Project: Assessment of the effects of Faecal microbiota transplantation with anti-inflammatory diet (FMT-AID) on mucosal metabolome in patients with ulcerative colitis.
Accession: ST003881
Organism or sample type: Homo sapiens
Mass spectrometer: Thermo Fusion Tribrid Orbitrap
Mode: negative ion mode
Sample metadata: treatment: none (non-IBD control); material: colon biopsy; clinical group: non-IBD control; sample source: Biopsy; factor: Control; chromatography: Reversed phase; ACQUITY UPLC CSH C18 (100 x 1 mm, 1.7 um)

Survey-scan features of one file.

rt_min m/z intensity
0.82 258.0386 5.1e4
0.82 304.0788 3.8e4
0.82 217.0830 3.5e4
0.82 352.0206 3.3e4
0.82 391.0331 2.4e4
0.82 286.0336 2.3e4
0.85 149.0454 7.5e4
0.85 365.0489 7.3e4
0.85 500.1262 6.0e4
0.85 585.1443 5.8e4
0.85 351.0698 5.0e4
0.85 202.9962 5.0e4
0.85 713.2002 4.3e4
0.85 229.9889 3.4e4
0.85 172.9856 3.1e4
0.85 695.1895 3.0e4
0.85 161.0626 2.6e4
0.85 276.9968 2.5e4
0.85 366.0267 2.3e4
0.85 292.9141 1.9e4
0.85 451.0497 1.9e4
0.88 387.0101 9.7e4
0.88 253.0502 9.2e4
0.88 273.0019 9.0e4
0.88 291.0125 8.3e4
0.88 797.0939 4.9e4
0.88 96.9675 4.3e4
0.88 261.0019 4.3e4
0.88 245.0069 3.8e4
0.88 568.1290 3.8e4
0.88 763.1927 3.8e4
0.88 96.9794 3.7e4
0.88 140.9862 3.4e4
0.88 261.0730 3.2e4
0.88 196.0286 3.0e4
0.88 390.0809 2.9e4
0.88 469.0601 2.6e4
0.88 101.9336 2.6e4
0.88 194.9163 2.6e4
0.88 290.9452 2.4e4
